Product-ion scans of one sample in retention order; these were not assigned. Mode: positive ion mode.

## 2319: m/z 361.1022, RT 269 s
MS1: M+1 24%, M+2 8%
100.9114:25  180.9629:24  213.2345:23  277.0068:100  330.6607:24

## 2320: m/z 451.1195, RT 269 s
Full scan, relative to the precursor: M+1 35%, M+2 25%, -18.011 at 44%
52.9378:91  54.6325:84  141.4489:100

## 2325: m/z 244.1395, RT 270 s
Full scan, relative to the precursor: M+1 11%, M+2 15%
101.0089:8  119.0191:100  137.0296:64  142.0350:53  160.0454:20  161.0412:10  161.0657:81  179.0763:76  184.0822:7  203.1132:6

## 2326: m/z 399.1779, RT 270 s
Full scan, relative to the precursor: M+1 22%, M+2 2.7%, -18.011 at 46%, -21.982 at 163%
158.1379:37  175.9200:38  224.9856:34  399.1753:100

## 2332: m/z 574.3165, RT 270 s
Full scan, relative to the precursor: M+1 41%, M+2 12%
75.2014:71  80.0930:89  81.0640:100  101.6502:89  108.6706:85  130.4074:77  159.7768:94  228.9092:88

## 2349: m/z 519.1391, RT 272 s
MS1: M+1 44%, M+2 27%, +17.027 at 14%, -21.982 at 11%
56.3783:47  66.7856:57  70.0845:61  82.3065:75  143.4759:69  263.5491:69  299.0605:100  318.8628:66

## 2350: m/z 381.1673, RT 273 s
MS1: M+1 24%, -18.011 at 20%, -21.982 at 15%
86.1157:77  161.0172:88  268.2089:89  381.1653:100

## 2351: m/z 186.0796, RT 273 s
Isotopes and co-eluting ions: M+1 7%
54.9329:19  87.9996:22  121.0165:88  139.0270:100  161.8904:27  162.0428:28

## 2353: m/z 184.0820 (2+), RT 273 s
101.0092:6  119.0192:100  137.0295:62  142.0351:41  160.0454:22  161.0660:12  179.0767:9

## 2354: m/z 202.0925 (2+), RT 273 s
86.5814:4  97.9281:4  102.0919:4  118.0356:6  119.0193:10  136.0452:5  137.0297:8  142.0355:17  160.0453:100  170.7890:5  178.0560:69

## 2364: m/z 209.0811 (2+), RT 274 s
107.0496:7  135.0805:100  149.0233:26  167.0554:12

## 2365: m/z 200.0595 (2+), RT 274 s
56.9656:9  66.1020:6  98.9759:60  114.9829:11  116.1070:9  116.9861:86  132.9935:13  134.8319:8  134.9966:100  153.0070:45  153.9674:16  158.1183:10  164.9108:8  176.9831:46

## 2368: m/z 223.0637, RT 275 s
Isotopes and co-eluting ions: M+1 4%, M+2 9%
54.9942:16  55.2376:14  59.6269:19  104.4558:17  194.3462:17  199.1294:18  223.0631:100

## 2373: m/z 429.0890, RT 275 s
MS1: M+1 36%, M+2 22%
51.3968:49  61.7297:57  62.4724:51  91.0578:100  92.2441:71  107.4157:51  139.7147:57  149.6314:61  181.2008:58  247.7161:63  278.1006:61  393.6375:60

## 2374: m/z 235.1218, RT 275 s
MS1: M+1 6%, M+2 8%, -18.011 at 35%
57.6115:75  71.6391:94  74.5728:80  81.6595:85  170.8754:100  204.2806:82

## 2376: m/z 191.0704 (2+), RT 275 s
107.0496:5  135.0806:24  149.0234:100  167.0557:8

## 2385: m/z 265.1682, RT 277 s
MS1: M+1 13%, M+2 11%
80.1012:15  88.0792:17  103.0066:28  119.8850:20  121.0168:100  139.0270:53  163.0381:24  163.0637:87  181.0305:32  181.0739:84

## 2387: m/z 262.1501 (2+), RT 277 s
80.4162:4  123.0827:5  142.0347:7  160.0454:100  164.2222:4  178.0558:55  178.0925:5  197.6298:4  223.3813:4  240.6258:4  255.0759:4

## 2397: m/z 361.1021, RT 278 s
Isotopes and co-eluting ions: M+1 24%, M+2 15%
59.5686:44  61.8570:39  61.8824:41  69.1593:45  90.3704:57  92.1555:47  99.1966:41  166.9438:51  255.2052:47  277.0076:100

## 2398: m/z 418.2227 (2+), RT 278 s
57.0343:7  62.1817:6  63.0824:6  100.4250:7  103.4094:6  117.0550:19  135.0805:58  139.5935:8  191.1067:100  209.1174:53  377.8516:9

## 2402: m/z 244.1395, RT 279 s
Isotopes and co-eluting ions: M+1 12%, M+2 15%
52.9240:4  101.0092:8  119.0192:100  137.0296:79  142.0351:66  160.0456:37  161.0428:5  161.0660:92  166.9953:4  179.0526:5  179.0764:85  184.0811:9  238.8332:5

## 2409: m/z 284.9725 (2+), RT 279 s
51.9200:20  51.9225:20  55.0551:21  58.9772:22  59.9477:20  60.4114:22  67.1764:24  79.7733:25  180.2942:35  225.0429:100  227.0412:38  261.0280:47

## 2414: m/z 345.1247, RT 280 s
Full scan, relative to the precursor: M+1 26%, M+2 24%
50.0505:8  261.0302:100  284.2961:11  285.2970:15

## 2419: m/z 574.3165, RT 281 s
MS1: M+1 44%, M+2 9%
51.9851:64  79.0700:82  97.8952:97  203.2576:100  238.9556:83  248.8230:77  277.8956:79  306.1898:92  366.3690:90

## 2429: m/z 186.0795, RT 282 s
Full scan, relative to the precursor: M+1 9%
50.9607:17  53.9756:15  71.9999:20  120.0877:19  121.0167:100  139.0272:55  144.0320:37  162.0430:28

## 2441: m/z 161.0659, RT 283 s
50.1250:85  52.3049:78  52.3413:83  64.1328:100  64.3107:76  64.8412:79  69.5372:93  76.5795:81  102.9869:89  143.5377:93

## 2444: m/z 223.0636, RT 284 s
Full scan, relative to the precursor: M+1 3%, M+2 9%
72.9844:18  75.0664:18  99.8604:18  141.9213:21  146.9813:18  223.0637:100

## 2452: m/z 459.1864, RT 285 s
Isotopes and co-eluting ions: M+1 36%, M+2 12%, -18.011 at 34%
80.0739:55  144.1848:70  242.8228:66  271.8242:72  361.1500:100  387.7274:59  399.1628:83  417.1751:91

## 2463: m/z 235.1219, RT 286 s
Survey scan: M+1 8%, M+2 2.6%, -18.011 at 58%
77.8705:14  118.1228:100  132.9909:17  151.9404:17  191.8876:15

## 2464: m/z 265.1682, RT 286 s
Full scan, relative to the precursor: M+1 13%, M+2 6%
110.9067:6  120.0198:12  121.0167:100  127.9636:7  137.0291:12  139.0269:79  163.0372:15  163.0627:88  181.0735:79  240.1024:9

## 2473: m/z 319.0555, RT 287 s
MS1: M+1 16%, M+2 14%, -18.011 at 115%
130.0169:59  276.9706:82  294.9801:100  296.9940:69

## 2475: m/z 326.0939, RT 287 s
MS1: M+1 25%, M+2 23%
55.6778:10  86.0989:12  160.4541:13  197.0453:13  261.0307:100

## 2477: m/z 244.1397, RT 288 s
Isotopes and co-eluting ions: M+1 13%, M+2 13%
101.0089:7  119.0192:100  137.0296:62  142.0350:56  160.0455:28  161.0659:76  179.0764:73

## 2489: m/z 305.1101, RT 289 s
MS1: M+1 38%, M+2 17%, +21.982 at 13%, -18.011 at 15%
56.0495:88  67.0216:82  181.8460:85  187.2057:100  242.2380:88

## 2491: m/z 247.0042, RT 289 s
54.0804:5  104.9929:27  118.0195:5  124.0871:100  146.8308:5  205.9877:16  245.2183:5

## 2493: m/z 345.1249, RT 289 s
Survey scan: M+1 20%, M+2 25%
62.0892:73  66.9949:78  124.9429:89  306.1090:100

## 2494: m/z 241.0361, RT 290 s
98.9759:73  100.9355:15  107.0722:14  114.9830:18  116.9863:55  134.9969:68  146.0774:16  153.0070:27  158.0130:28  176.9830:72  176.9977:14  223.0643:47  225.0430:100

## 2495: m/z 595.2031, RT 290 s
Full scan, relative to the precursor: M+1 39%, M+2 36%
59.0613:100  112.9731:29  196.1675:33  492.7888:36

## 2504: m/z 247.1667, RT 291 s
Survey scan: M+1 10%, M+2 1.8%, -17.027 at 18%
53.8998:5  104.9928:14  114.0586:5  124.0871:100  154.9657:7  164.9195:6  205.9875:8  241.0586:5  244.7943:6

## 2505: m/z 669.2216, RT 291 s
51.9405:29  59.0612:100  136.8328:41  190.8904:42  203.1581:38  281.2724:41

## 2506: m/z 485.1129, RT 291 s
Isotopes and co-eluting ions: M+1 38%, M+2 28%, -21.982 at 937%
84.6518:77  136.5785:92  155.5462:86  243.5136:100

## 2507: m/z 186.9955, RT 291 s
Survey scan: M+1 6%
58.5423:13  65.3813:10  92.7156:13  101.7150:12  104.9927:100  107.7386:13  145.0977:24

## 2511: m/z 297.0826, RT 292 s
73.0478:11  91.0579:28  102.0909:9  225.0427:16  256.2629:13  266.9989:11  281.0525:27  283.0301:100

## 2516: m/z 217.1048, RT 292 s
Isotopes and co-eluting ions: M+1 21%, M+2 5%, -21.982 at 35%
60.0412:9  79.9682:11  142.1790:12  217.1044:100

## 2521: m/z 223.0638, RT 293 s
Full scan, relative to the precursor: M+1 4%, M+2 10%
79.8856:7  96.8892:8  207.0332:14  223.0636:100

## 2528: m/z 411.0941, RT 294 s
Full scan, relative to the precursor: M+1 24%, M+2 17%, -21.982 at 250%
54.0150:63  71.9430:62  108.9018:66  155.1501:67  178.2061:74  183.0422:70  307.3210:100

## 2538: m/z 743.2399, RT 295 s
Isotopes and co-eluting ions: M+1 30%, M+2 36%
53.9020:63  165.0382:71  225.1817:84  274.2365:74  326.6680:80  386.4659:100  421.1796:72

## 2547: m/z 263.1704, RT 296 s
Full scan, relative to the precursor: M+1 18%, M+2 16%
119.0192:100  137.0296:48  161.0663:90  179.0762:81

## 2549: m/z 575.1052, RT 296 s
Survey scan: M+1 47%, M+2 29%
58.4293:80  59.7314:91  109.1521:100  114.3419:75  134.0620:88

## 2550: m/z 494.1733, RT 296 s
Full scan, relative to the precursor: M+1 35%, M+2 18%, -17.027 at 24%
55.8011:73  63.8495:75  66.2516:80  76.5544:87  82.7231:75  83.8594:86  102.5135:80  148.0004:100  183.4109:86  189.0660:99

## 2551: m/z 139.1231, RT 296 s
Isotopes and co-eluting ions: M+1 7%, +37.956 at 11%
97.0762:6  139.1230:100

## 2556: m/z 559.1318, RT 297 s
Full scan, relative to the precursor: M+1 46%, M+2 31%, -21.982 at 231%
124.8323:52  352.6539:57  381.1315:57  447.3757:60  458.7754:58  559.1317:100

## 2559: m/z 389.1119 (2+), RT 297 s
53.5491:66  65.8968:83  68.6215:76  125.8645:89  132.4953:89  146.7089:98  167.0551:100  167.3463:83  178.5359:85

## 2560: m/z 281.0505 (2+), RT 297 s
54.7007:12  57.4975:12  60.0462:12  60.0841:11  78.0516:14  99.1638:13  106.8902:17  152.5231:18  161.9978:13  208.7186:14  283.0305:29  299.0615:100

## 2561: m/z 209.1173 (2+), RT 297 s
135.0804:31  149.0233:15  149.0446:7  167.0554:100

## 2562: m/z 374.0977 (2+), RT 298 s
52.5686:17  58.9935:21  59.4760:20  62.5999:21  77.5269:21  91.0580:100  92.0575:29  92.1606:27  93.0547:27  103.6732:22  249.8133:27  288.0093:28  322.8645:24  334.7527:23

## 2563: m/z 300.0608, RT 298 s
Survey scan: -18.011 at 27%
93.9891:48  118.8547:48  155.7998:53  300.0625:100

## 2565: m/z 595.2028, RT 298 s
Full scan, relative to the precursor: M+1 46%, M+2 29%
59.0613:100  74.0055:29  107.9805:31  194.2127:38  533.0607:39  542.2397:35  567.4283:38

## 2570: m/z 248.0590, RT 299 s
58.9780:43  127.9845:50  160.8914:44  225.0423:100

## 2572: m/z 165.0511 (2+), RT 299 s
50.8505:5  51.0868:5  53.5353:5  56.8872:6  119.0192:45  137.0295:27  142.0349:100  157.3878:7  160.0456:50

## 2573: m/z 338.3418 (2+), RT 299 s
50.7756:6  52.4243:7  66.3886:9  89.2992:9  101.1503:8  124.5385:9  134.2377:10  134.4373:10  172.1916:8  216.7478:9  299.0616:100

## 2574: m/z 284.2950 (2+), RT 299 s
52.0478:20  52.5927:22  62.7358:23  106.5883:25  141.6358:20  150.8995:26  158.8020:22  188.0336:25  224.0633:60  225.0422:27  226.0439:100  284.2946:38

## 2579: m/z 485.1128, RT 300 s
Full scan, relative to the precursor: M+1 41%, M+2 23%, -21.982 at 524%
83.0541:39  200.8440:40  218.2743:38  326.3759:44  374.7884:45  485.1116:100

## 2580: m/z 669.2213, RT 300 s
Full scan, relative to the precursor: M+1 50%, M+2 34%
51.9001:28  59.0612:100  72.0287:32  81.1059:33  133.9957:40  217.7651:35  243.1600:36  273.0731:41  332.3894:41  597.7292:36  606.8663:45

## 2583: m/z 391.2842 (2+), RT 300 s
50.5884:7  67.8327:9  83.7812:9  91.0586:9  93.2317:8  94.7452:9  99.2086:8  101.7481:9  102.1955:9  116.5275:9  149.0234:100  308.0667:12  311.9992:9

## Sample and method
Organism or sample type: Homo sapiens
Acquired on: Thermo Scientific Q Exactive Orbitrap
Run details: time: 6 months after transplantation; treatment: intracerebroventricular transplantation of allogeneic neural stem cells; clinical group: secondary progressive multiple sclerosis; material: cerebrospinal fluid; method: lipidomics positive mode; time group: FU6
Project: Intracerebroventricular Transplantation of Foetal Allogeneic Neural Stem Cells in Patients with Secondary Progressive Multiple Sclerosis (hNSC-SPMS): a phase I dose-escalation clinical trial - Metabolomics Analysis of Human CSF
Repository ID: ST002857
